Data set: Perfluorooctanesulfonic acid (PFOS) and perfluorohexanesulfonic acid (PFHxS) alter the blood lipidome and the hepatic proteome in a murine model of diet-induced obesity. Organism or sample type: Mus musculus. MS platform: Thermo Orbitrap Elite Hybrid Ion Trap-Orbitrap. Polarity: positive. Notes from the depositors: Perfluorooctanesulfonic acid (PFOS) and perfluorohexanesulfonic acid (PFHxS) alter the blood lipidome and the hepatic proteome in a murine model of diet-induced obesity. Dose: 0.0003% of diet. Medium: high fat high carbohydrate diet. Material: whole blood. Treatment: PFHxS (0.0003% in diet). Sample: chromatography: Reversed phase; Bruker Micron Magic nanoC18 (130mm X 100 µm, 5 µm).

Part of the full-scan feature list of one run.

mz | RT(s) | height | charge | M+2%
647.182 | 2634 | 6.9e2 | - | -
637.145 | 2637 | 6.1e3 | - | -
411.097 | 2637 | 1.9e3 | - | -
355.543 | 2637 | 1.6e3 | - | -
354.596 | 2637 | 1.6e3 | - | -
354.743 | 2637 | 1.0e3 | - | -
577.089 | 2637 | 9.7e2 | - | -
429.457 | 2637 | 6.9e2 | - | -
678.176 | 2637 | 6.7e2 | - | -
859.164 | 2640 | 1.0e3 | - | -
354.786 | 2640 | 8.6e2 | - | -
567.050 | 2640 | 7.7e2 | - | -
354.560 | 2640 | 6.9e2 | - | -
1302.318 | 2640 | 6.8e2 | - | -
355.432 | 2643 | 1.8e3 | - | -
354.712 | 2643 | 1.3e3 | - | -
1228.299 | 2643 | 8.6e2 | - | -
473.023 | 2648 | 8.6e2 | - | -
693.153 | 2649 | 7.4e2 | - | -
355.337 | 2652 | 1.5e3 | - | -
429.602 | 2652 | 9.2e2 | - | -
429.582 | 2652 | 8.1e2 | - | -
397.274 | 2653 | 2.8e3 | - | -
354.674 | 2653 | 1.9e3 | - | -
354.648 | 2653 | 1.9e3 | - | -
429.648 | 2653 | 1.7e3 | - | -
428.527 | 2653 | 1.4e3 | - | -
429.743 | 2653 | 1.4e3 | - | -
429.510 | 2653 | 1.4e3 | - | -
429.525 | 2653 | 1.2e3 | - | -
706.208 | 2653 | 1.1e3 | - | -
428.742 | 2653 | 1.0e3 | - | -
354.733 | 2653 | 1.0e3 | - | -
413.324 | 2653 | 9.9e2 | - | -
354.569 | 2653 | 9.3e2 | - | -
428.487 | 2653 | 9.0e2 | - | -
458.083 | 2653 | 8.9e2 | - | -
370.122 | 2653 | 8.6e2 | - | -
399.038 | 2653 | 8.2e2 | - | -
784.583 | 2653 | 8.2e2 | - | -
1099.254 | 2653 | 8.2e2 | - | -
877.178 | 2653 | 8.0e2 | - | -
354.589 | 2653 | 8.0e2 | - | -
355.678 | 2653 | 7.8e2 | - | -
428.591 | 2653 | 7.6e2 | - | -
771.077 | 2653 | 7.5e2 | - | -
428.422 | 2653 | 7.3e2 | - | -
354.537 | 2653 | 7.3e2 | - | -
1173.255 | 2653 | 6.9e2 | - | -
354.757 | 2657 | 1.0e3 | - | -
355.375 | 2657 | 9.7e2 | - | -
428.502 | 2657 | 8.8e2 | - | -
427.923 | 2657 | 7.4e2 | - | -
363.250 | 2658 | 3.1e3 | - | -
355.456 | 2660 | 1.6e3 | - | -
628.193 | 2664 | 6.6e3 | 1 | -
374.080 | 2664 | 4.7e3 | - | -
354.663 | 2664 | 2.9e3 | - | -
354.543 | 2664 | 2.7e3 | - | -
355.475 | 2664 | 2.7e3 | 1 | -
354.607 | 2664 | 2.4e3 | - | -
354.806 | 2664 | 2.3e3 | 1 | -
354.633 | 2664 | 2.3e3 | - | -
355.482 | 2664 | 2.0e3 | - | -
354.719 | 2664 | 1.9e3 | - | -
355.565 | 2664 | 1.8e3 | - | -
354.669 | 2664 | 1.8e3 | - | -
355.531 | 2664 | 1.7e3 | 1 | -
429.705 | 2664 | 1.6e3 | - | -
428.545 | 2664 | 1.6e3 | - | -
355.600 | 2664 | 1.5e3 | - | -
429.629 | 2664 | 1.4e3 | - | -
354.680 | 2664 | 1.4e3 | - | -
355.595 | 2664 | 1.4e3 | - | -
428.737 | 2664 | 1.3e3 | - | -
354.642 | 2664 | 1.3e3 | - | -
429.535 | 2664 | 1.2e3 | - | -
428.475 | 2664 | 1.2e3 | - | -
355.660 | 2664 | 1.2e3 | - | -
428.412 | 2664 | 1.2e3 | - | -
567.071 | 2664 | 1.1e3 | - | -
354.690 | 2664 | 1.1e3 | - | -
355.653 | 2664 | 1.0e3 | - | -
384.042 | 2664 | 9.1e2 | - | -
495.265 | 2664 | 8.6e2 | - | -
428.431 | 2664 | 7.4e2 | - | -
354.574 | 2666 | 1.2e3 | - | -
354.192 | 2666 | 9.7e2 | 3 | -
355.674 | 2666 | 8.6e2 | - | -
355.574 | 2666 | 8.3e2 | - | -
449.113 | 2669 | 8.9e3 | 1 | -
417.040 | 2669 | 8.5e3 | - | -
389.112 | 2669 | 7.6e3 | - | -
580.122 | 2669 | 3.7e3 | 1 | -
354.738 | 2669 | 2.8e3 | - | -
355.332 | 2669 | 2.8e3 | - | -
355.356 | 2669 | 2.8e3 | - | -
355.495 | 2669 | 2.7e3 | - | -
355.400 | 2669 | 2.6e3 | 3 | -
354.583 | 2669 | 2.5e3 | - | -
355.524 | 2669 | 2.5e3 | - | -
355.385 | 2669 | 2.5e3 | 3 | -
361.060 | 2669 | 2.4e3 | - | -
354.658 | 2669 | 2.4e3 | - | -
638.143 | 2669 | 2.3e3 | - | -
355.562 | 2669 | 2.3e3 | - | -
354.628 | 2669 | 2.2e3 | - | -
354.785 | 2669 | 2.1e3 | - | -
355.555 | 2669 | 2.1e3 | - | -
354.651 | 2669 | 2.0e3 | - | -
355.405 | 2669 | 2.0e3 | 3 | -
355.510 | 2669 | 2.0e3 | - | -
355.377 | 2669 | 1.9e3 | - | -
354.781 | 2669 | 1.9e3 | - | -
355.488 | 2669 | 1.9e3 | - | -
354.728 | 2669 | 1.8e3 | - | -
355.516 | 2669 | 1.8e3 | - | -
355.444 | 2669 | 1.8e3 | - | -
354.617 | 2669 | 1.7e3 | - | -
355.451 | 2669 | 1.7e3 | - | -
354.792 | 2669 | 1.7e3 | - | -
354.811 | 2669 | 1.7e3 | - | -
354.744 | 2669 | 1.7e3 | - | -
354.797 | 2669 | 1.7e3 | - | -
354.760 | 2669 | 1.7e3 | - | -
649.123 | 2669 | 1.6e3 | - | -
354.698 | 2669 | 1.6e3 | - | -
355.580 | 2669 | 1.6e3 | - | -
355.397 | 2669 | 1.6e3 | 3 | -
429.470 | 2669 | 1.5e3 | - | -
428.664 | 2669 | 1.5e3 | - | -
354.693 | 2669 | 1.5e3 | - | -
354.636 | 2669 | 1.5e3 | - | -
355.640 | 2669 | 1.4e3 | - | -
354.768 | 2669 | 1.4e3 | - | -
355.608 | 2669 | 1.4e3 | - | -
355.587 | 2669 | 1.4e3 | - | -
435.086 | 2669 | 1.3e3 | - | -
428.440 | 2669 | 1.3e3 | - | -
428.648 | 2669 | 1.3e3 | - | -
429.722 | 2669 | 1.2e3 | - | -
429.672 | 2669 | 1.2e3 | - | -
355.422 | 2669 | 1.2e3 | - | -
354.705 | 2669 | 1.2e3 | - | -
428.705 | 2669 | 1.1e3 | - | -
356.334 | 2669 | 1.1e3 | - | -
354.510 | 2669 | 1.1e3 | - | -
429.518 | 2669 | 1.1e3 | - | -
429.609 | 2669 | 1.0e3 | - | -
361.066 | 2669 | 1.0e3 | - | -
428.719 | 2669 | 1.0e3 | - | -
354.515 | 2669 | 9.9e2 | - | -
355.631 | 2669 | 9.7e2 | - | -
428.531 | 2669 | 9.5e2 | - | -
355.626 | 2669 | 9.4e2 | - | -
354.477 | 2669 | 9.0e2 | - | -
429.572 | 2669 | 8.9e2 | - | -
354.551 | 2669 | 8.9e2 | - | -
428.494 | 2669 | 8.7e2 | - | -
355.687 | 2669 | 8.7e2 | - | -
428.637 | 2669 | 8.5e2 | - | -
428.450 | 2669 | 8.0e2 | - | -
356.654 | 2669 | 7.6e2 | - | -
355.389 | 2672 | 1.8e3 | - | -
355.463 | 2672 | 1.6e3 | - | -
354.684 | 2672 | 1.5e3 | - | -
855.204 | 2680 | 5.9e3 | 1 | 46
381.297 | 2680 | 3.7e3 | - | -
712.162 | 2680 | 2.2e3 | - | -
365.265 | 2680 | 1.9e3 | - | -
603.155 | 2680 | 1.7e3 | - | -
393.298 | 2680 | 1.3e3 | - | -
1300.318 | 2680 | 1.1e3 | - | -
429.556 | 2680 | 9.5e2 | - | -
1156.277 | 2680 | 7.8e2 | - | -
838.194 | 2680 | 7.1e2 | - | -
1302.317 | 2680 | 6.7e2 | - | -
429.755 | 2680 | 6.6e2 | - | -
859.162 | 2680 | 6.6e2 | - | -
876.179 | 2688 | 1.1e3 | - | -
467.156 | 2688 | 8.9e2 | - | -
692.155 | 2692 | 1.2e3 | - | -
753.173 | 2692 | 1.1e3 | - | -
428.607 | 2692 | 6.5e2 | - | -
371.065 | 2696 | 4.6e3 | 1 | -
1228.297 | 2696 | 7.3e2 | - | -
427.074 | 2696 | 7.0e2 | - | -
354.601 | 2696 | 6.9e2 | - | -
469.117 | 2698 | 5.6e3 | 1 | 17
429.611 | 2698 | 8.6e2 | - | -
354.546 | 2698 | 7.8e2 | - | -
354.553 | 2698 | 7.3e2 | - | -
386.969 | 2698 | 7.0e2 | - | -
693.115 | 2700 | 3.2e3 | 1 | -
834.237 | 2700 | 2.8e3 | - | -
684.006 | 2700 | 1.6e3 | - | -
1150.323 | 2700 | 1.4e3 | - | -
553.015 | 2700 | 1.3e3 | - | -
593.596 | 2700 | 1.1e3 | - | -
789.618 | 2700 | 1.1e3 | - | -
